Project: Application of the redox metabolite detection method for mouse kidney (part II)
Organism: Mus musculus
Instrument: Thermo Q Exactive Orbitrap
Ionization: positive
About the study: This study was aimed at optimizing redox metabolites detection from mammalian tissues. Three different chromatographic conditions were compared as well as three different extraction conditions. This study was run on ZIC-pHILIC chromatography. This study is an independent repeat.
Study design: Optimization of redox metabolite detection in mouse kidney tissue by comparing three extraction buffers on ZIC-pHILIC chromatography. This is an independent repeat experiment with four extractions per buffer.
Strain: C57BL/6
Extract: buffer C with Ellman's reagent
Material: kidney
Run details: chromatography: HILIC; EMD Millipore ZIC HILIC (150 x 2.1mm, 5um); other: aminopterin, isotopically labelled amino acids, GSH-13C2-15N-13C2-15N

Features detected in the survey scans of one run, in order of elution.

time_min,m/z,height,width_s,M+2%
10.69,303.119,1.2e5,37,-
10.69,256.928,1.2e5,17,-
10.69,321.952,9.9e4,22,-
10.69,381.944,8.5e4,11,-
10.69,195.968,7.6e4,17,-
10.69,357.056,7.4e4,11,-
10.69,208.045,6.8e4,33,-
10.69,436.867,6.7e4,13,-
10.69,369.054,5.7e4,20,-
10.71,746.301,1.5e5,9,-
10.73,348.056,3.3e5,17,-
10.73,333.177,2.7e5,17,-
10.73,296.043,1.3e5,15,-
10.73,290.086,1.3e5,15,-
10.73,278.087,1.2e5,19,-
10.73,380.858,1.1e5,15,-
10.73,392.052,1.0e5,15,-
10.73,260.076,9.2e4,26,-
10.73,308.098,8.8e4,9,-
10.73,240.925,8.5e4,22,-
10.73,225.071,8.3e4,22,-
10.73,262.907,7.7e4,9,-
10.73,353.155,7.3e4,9,-
10.73,240.142,6.9e4,28,-
10.73,452.844,6.8e4,9,-
10.73,278.910,6.6e4,11,-
10.77,383.229,4.8e5,15,-
10.77,653.132,1.4e5,11,-
10.77,476.115,1.2e5,15,-
10.77,216.063,1.0e5,26,-
10.77,90.055,8.2e4,19,-
10.77,309.130,8.1e4,11,-
10.77,106.050,7.4e4,19,-
10.77,102.055,6.4e4,13,-
10.80,522.203,3.8e5,17,-
10.80,257.077,2.2e5,28,-
10.80,364.098,1.6e5,30,-
10.80,289.176,1.5e5,13,-
10.80,312.116,1.4e5,13,-
10.80,112.050,1.2e5,30,-
10.80,360.140,1.2e5,17,-
10.80,275.087,1.1e5,39,-
10.80,297.144,9.5e4,11,-
10.80,304.186,9.5e4,11,-
10.80,330.080,9.3e4,13,-
10.80,304.150,8.8e4,13,-
10.80,414.971,8.3e4,17,-
10.84,260.160,6.2e5,15,-
10.84,274.176,6.2e5,13,-
10.84,561.193,5.3e5,15,-
10.84,348.140,4.6e5,15,-
10.84,527.159,3.1e5,17,-
10.84,339.140,2.9e5,26,-
10.84,340.088,2.9e5,19,-
10.84,377.113,2.1e5,13,-
10.84,304.067,1.1e5,22,-
10.84,261.037,9.7e4,24,-
10.84,735.573,8.0e4,35,-
10.84,528.187,7.9e4,11,-
10.84,432.066,7.3e4,9,-
10.84,359.193,6.5e4,11,-
10.84,132.066,6.0e4,9,-
10.87,219.005,5.2e5,15,-
10.87,273.037,5.0e5,15,-
10.87,237.016,5.0e5,15,-
10.87,233.149,4.4e5,15,-
10.87,313.029,3.8e5,13,-
10.87,275.171,3.7e5,15,-
10.87,367.098,3.6e5,41,-
10.87,254.087,2.9e5,22,-
10.87,346.041,2.3e5,17,-
10.87,219.026,1.6e5,13,-
10.87,279.071,1.4e5,13,-
10.87,948.966,1.3e5,13,-
10.87,140.995,1.0e5,11,-
10.87,214.047,9.8e4,9,-
10.87,617.180,8.2e4,19,-
10.87,398.994,7.9e4,13,-
10.87,235.128,7.5e4,9,-
10.91,246.985,7.3e5,13,-
10.91,226.128,3.3e5,19,-
10.91,411.074,3.1e5,11,-
10.91,453.198,2.5e5,13,-
10.91,308.127,2.5e5,15,-
10.91,469.050,2.3e5,15,-
10.91,257.124,1.7e5,26,-
10.91,260.044,1.2e5,19,-
10.91,244.066,1.0e5,19,-
10.91,689.207,9.6e4,15,-
10.91,304.175,8.8e4,37,-
10.91,436.342,8.5e4,9,-
10.91,279.155,8.4e4,9,-
10.91,191.139,7.9e4,22,-
10.91,268.967,6.9e4,9,-
10.91,360.362,6.0e4,17,-
10.91,127.075,6.0e4,15,-
10.95,508.003,6.3e5,19,-
10.95,562.155,3.9e5,15,-
10.95,411.114,3.6e5,15,-
10.95,948.215,3.2e5,15,-
10.95,948.465,3.1e5,22,-
10.95,331.077,2.6e5,22,-
10.95,144.065,2.5e5,22,-
10.95,349.088,2.5e5,19,-
10.95,400.146,2.3e5,17,-
10.95,315.095,2.1e5,15,-
10.95,246.145,2.1e5,30,-
10.95,947.965,1.6e5,15,-
10.95,255.101,1.2e5,11,-
10.95,261.144,1.1e5,13,-
10.95,339.103,1.0e5,30,-
10.95,252.159,8.6e4,15,-
10.95,183.078,7.9e4,52,-
10.95,330.166,7.1e4,9,-
10.95,247.048,6.3e4,13,-
10.95,403.233,6.2e4,19,-
10.95,427.040,5.6e4,9,-
10.98,422.036,7.7e5,15,-
10.98,368.122,7.1e5,13,-
10.98,258.144,6.3e5,17,-
10.98,252.992,4.5e5,35,-
10.98,313.066,3.6e5,22,-
10.98,654.061,3.2e5,15,-
10.98,529.971,3.1e5,19,-
10.98,273.144,2.2e5,22,-
10.98,387.064,1.7e5,19,-
10.98,746.385,1.6e5,18,-
10.98,570.999,1.3e5,13,-
10.98,421.156,1.2e5,15,-
10.98,450.208,1.1e5,9,-
10.98,261.071,9.9e4,13,-
10.98,302.071,8.5e4,15,-
10.98,442.930,7.6e4,17,-
10.98,213.160,7.2e4,26,-
10.98,399.347,6.6e4,26,-
10.98,404.214,6.1e4,11,-
10.98,115.075,5.7e4,15,-
11.02,589.045,5.6e5,15,-
11.02,389.080,3.9e5,17,-
11.02,424.041,3.3e5,15,33
11.02,210.061,3.3e5,17,-
11.02,611.026,2.1e5,13,-
11.02,412.052,1.9e5,17,-
11.02,746.552,1.6e5,24,-
11.02,567.063,1.3e5,15,-
11.02,361.122,1.1e5,19,-
11.02,141.091,9.7e4,39,-
11.02,390.104,8.8e4,11,-
11.02,100.076,7.7e4,22,-
11.02,226.097,7.6e4,41,-
11.02,123.117,6.8e4,11,-
11.05,395.025,5.0e5,17,-
11.05,303.082,2.1e5,15,-
11.05,147.113,1.9e5,30,-
11.05,160.060,1.6e5,22,-
11.05,391.182,1.6e5,22,-
11.05,303.047,1.5e5,19,-
11.05,417.007,1.4e5,13,-
11.05,391.044,1.4e5,22,-
11.05,304.161,1.3e5,22,-
11.05,90.091,1.2e5,43,-
11.05,86.060,1.1e5,41,-
11.05,128.071,1.1e5,24,-
11.05,463.147,1.0e5,15,-
11.05,120.055,9.1e4,13,-
11.05,426.991,9.1e4,13,-
11.05,271.140,8.4e4,15,-
11.09,484.116,2.8e5,19,-
11.09,97.028,1.3e5,13,-
11.09,610.184,1.1e5,63,-
11.09,372.952,9.0e4,9,-
11.09,261.181,9.0e4,9,-
11.09,293.170,8.5e4,9,-
11.09,357.283,6.1e4,13,-
11.13,483.182,2.9e5,13,-
11.13,538.083,2.1e5,15,-
11.13,356.106,1.1e5,13,-
11.13,104.096,1.1e5,22,-
11.13,160.120,8.4e4,19,-
11.13,165.055,8.1e4,11,-
11.16,305.182,5.2e5,13,-
11.16,727.123,4.9e5,13,-
11.16,403.171,3.7e5,15,-
11.16,307.150,3.1e5,15,-
11.16,721.171,2.9e5,9,-
11.16,442.042,2.7e5,15,-
11.16,288.155,2.6e5,15,-
11.16,290.146,2.6e5,15,-
11.16,746.301,2.0e5,17,-
11.16,715.219,1.9e5,11,-
11.16,182.081,1.8e5,15,-
11.16,181.008,1.7e5,32,-
11.16,506.006,1.7e5,15,-
11.16,247.165,1.5e5,15,-
11.16,295.149,1.4e5,11,-
11.16,402.021,1.4e5,15,-
11.16,265.139,1.3e5,11,-
11.16,385.084,1.3e5,9,-
11.16,82.014,1.2e5,54,-
11.16,172.169,1.0e5,15,-
11.16,569.201,1.0e5,11,-
11.16,177.958,9.1e4,11,-
11.16,136.105,9.0e4,35,-
11.16,200.184,8.5e4,45,-
11.16,402.162,7.7e4,11,-
11.16,136.076,7.3e4,9,-
11.20,347.167,4.3e5,15,-
11.20,375.114,2.2e5,15,-
11.20,234.077,2.1e5,43,-
11.20,392.166,2.0e5,19,-
11.20,749.105,1.6e5,11,-
11.20,402.077,1.3e5,13,-
11.20,391.146,1.2e5,9,-
11.20,464.024,1.0e5,9,-
11.20,183.078,8.7e4,9,-
11.20,135.080,8.6e4,26,-
11.20,192.168,8.0e4,37,-
11.20,144.138,7.5e4,13,-
11.20,116.107,7.3e4,9,-
11.20,232.129,6.8e4,13,-
11.20,350.072,6.5e4,11,-
11.23,766.064,3.4e5,13,-
11.23,448.167,1.8e5,13,-
11.23,408.029,1.7e5,13,-
11.23,505.084,1.6e5,17,-
11.23,271.105,1.3e5,19,-
11.23,82.675,1.2e5,11,-
11.23,616.051,9.6e4,15,-
11.23,82.674,9.5e4,9,-
11.23,275.135,9.2e4,15,-
11.23,89.060,9.2e4,35,-
11.23,806.568,6.6e4,9,-
11.27,187.000,7.7e5,17,-
11.27,261.037,3.9e5,33,-
11.27,283.019,2.9e5,15,-
11.27,152.071,2.7e5,61,-
11.27,278.063,2.3e5,11,-
11.27,208.982,2.3e5,17,-
11.27,261.155,2.3e5,19,-
11.27,148.114,2.3e5,26,-
11.27,401.119,1.9e5,13,-
11.27,339.058,1.6e5,11,-
11.27,140.995,1.6e5,19,-
11.27,164.008,1.3e5,11,-
11.27,251.000,1.1e5,9,-
11.27,209.153,1.1e5,13,-
11.27,225.072,9.6e4,15,-
11.27,227.115,8.8e4,11,-
11.27,115.075,7.0e4,100,-
11.31,320.108,5.7e5,17,-
11.31,104.078,5.0e5,17,-
11.31,606.132,2.6e5,11,-
11.31,399.224,2.3e5,13,-
11.31,746.469,2.2e5,5,-
11.31,234.144,1.6e5,19,-
11.31,342.091,1.6e5,13,-
11.31,243.026,1.5e5,13,-
11.31,225.016,1.5e5,15,-
11.31,306.129,1.4e5,17,-
11.31,130.086,1.2e5,50,-
11.31,204.027,1.1e5,11,-
11.31,260.076,1.1e5,11,-
11.31,127.039,1.0e5,13,-
11.31,169.122,9.4e4,11,-
11.31,252.159,8.2e4,15,-
11.31,104.122,8.2e4,11,-
11.31,399.250,7.3e4,13,-
11.31,203.184,7.2e4,13,-
11.31,104.090,6.6e4,11,-
11.34,106.114,3.2e5,24,-
11.34,449.077,2.7e5,13,-
11.34,352.117,2.4e5,13,-
11.34,235.128,2.2e5,19,-
11.34,84.044,2.0e5,11,-
11.34,483.015,1.5e5,11,-
11.34,451.048,1.4e5,13,-
11.34,353.120,1.2e5,15,-
11.34,378.998,1.2e5,20,-
11.34,182.084,1.1e5,35,-
11.34,226.180,8.9e4,9,-
11.34,704.577,8.7e4,13,-
11.38,385.208,3.4e5,15,-
11.38,315.058,2.4e5,13,-
11.38,519.170,2.0e5,11,-
11.38,495.060,1.3e5,13,-
11.38,227.100,1.1e5,15,-
11.38,429.067,1.0e5,11,-
11.38,169.133,6.6e4,37,-
11.41,128.071,4.2e5,22,-
11.41,104.114,3.1e5,24,-
11.41,321.051,2.3e5,17,-
11.41,244.071,1.4e5,13,-
11.41,370.074,1.4e5,13,-
11.41,384.093,1.2e5,17,-
11.41,274.139,1.0e5,13,-
11.41,136.105,7.9e4,135,-
11.41,321.066,7.2e4,11,-
11.41,363.020,7.0e4,15,-
11.41,545.108,5.7e4,11,-
11.45,233.124,8.3e5,13,-
11.45,145.097,8.0e5,17,-
11.45,507.124,6.1e5,13,-
11.45,263.087,5.0e5,15,-
11.45,634.112,4.2e5,15,-
11.45,287.038,3.9e5,24,-
11.45,104.079,3.3e5,9,-
11.45,281.030,2.7e5,17,-
11.45,385.015,2.5e5,26,-
11.45,306.070,1.7e5,15,-
11.45,529.105,1.4e5,11,-
11.45,343.033,1.3e5,22,-
11.45,297.122,1.2e5,15,-
11.45,667.083,1.2e5,24,-
11.45,416.203,1.2e5,11,-
11.45,307.124,1.1e5,11,-
11.45,322.047,9.7e4,13,-
11.45,172.116,9.1e4,290,-
11.45,317.146,8.1e4,11,-
11.45,180.159,7.0e4,85,-
11.45,281.021,7.0e4,9,-
11.45,421.322,6.8e4,11,-
11.45,309.020,6.6e4,17,-
11.45,746.552,6.1e4,9,-
11.45,250.188,5.8e4,20,-
11.45,123.117,5.7e4,85,-
11.49,332.109,3.0e5,15,-
11.49,306.093,1.9e5,13,-
11.49,249.144,1.7e5,19,-
11.49,146.165,1.2e5,24,-
11.49,104.120,9.4e4,19,-
11.49,104.117,9.3e4,11,-
11.49,301.150,9.2e4,13,-
11.49,402.162,8.5e4,15,-
11.49,230.027,7.4e4,20,-
11.50,746.218,1.2e5,9,-
11.52,405.127,2.0e5,17,-
11.52,333.084,2.0e5,13,-
11.52,104.136,1.6e5,11,-
11.52,314.095,1.2e5,13,-
11.52,174.040,8.9e4,26,-
11.52,350.119,8.5e4,9,-
11.52,372.101,7.7e4,11,-
11.52,236.113,6.6e4,9,-
11.52,332.005,5.8e4,11,-
11.56,287.135,4.2e5,15,-
11.56,123.040,2.7e5,69,-
11.56,307.161,1.4e5,13,-
11.59,191.103,7.5e5,15,-
11.59,262.139,6.8e5,17,-
11.59,355.019,2.6e5,15,-
11.59,364.098,1.6e5,17,-
11.59,213.084,1.4e5,13,-
11.59,269.116,1.0e5,13,-
11.59,275.135,7.7e4,15,-
11.59,365.160,6.0e4,11,-
11.63,265.111,6.4e5,39,-
11.63,290.146,4.7e5,17,-
11.63,262.907,1.2e5,24,-
11.63,134.966,8.3e4,13,-
11.63,122.071,7.6e4,35,-
11.63,164.008,7.6e4,59,-
11.63,177.148,6.4e4,78,-
11.63,406.997,6.0e4,17,-
11.63,407.269,6.0e4,30,-
11.63,204.087,5.8e4,59,-
11.67,195.025,1.8e5,17,-
11.67,156.948,1.6e5,15,-
11.67,168.990,9.2e4,13,-
11.67,300.192,7.3e4,26,-
11.67,211.003,7.1e4,11,-
11.67,228.975,6.2e4,13,-
11.67,150.932,5.8e4,13,-
11.70,323.145,7.7e5,17,-
11.70,304.161,5.1e5,15,-
11.70,366.067,2.7e5,22,-
11.70,247.140,2.3e5,15,-
11.70,132.102,1.8e5,39,-
11.70,254.925,6.5e4,11,-
11.70,612.072,5.7e4,9,-
11.74,486.202,1.9e5,13,-
11.74,276.155,1.6e5,15,-
11.74,484.277,1.5e5,17,-
11.74,602.021,1.3e5,20,-
11.74,388.049,1.0e5,15,-
11.74,232.081,6.2e4,13,-
11.74,221.149,5.6e4,13,-
11.78,242.642,6.6e5,20,-
11.78,322.077,4.2e5,17,-
11.78,590.090,1.8e5,15,-
11.78,307.124,1.3e5,20,-
11.81,613.160,3.1e5,15,-
11.81,292.042,1.7e5,15,-
11.81,363.023,1.5e5,20,-
11.81,577.091,1.5e5,13,-
11.81,385.005,1.2e5,20,-
11.81,262.897,8.6e4,22,-
11.81,369.054,6.8e4,15,-
11.81,635.141,5.6e4,13,-
11.85,249.071,1.8e5,15,-
11.85,684.256,1.4e5,17,-
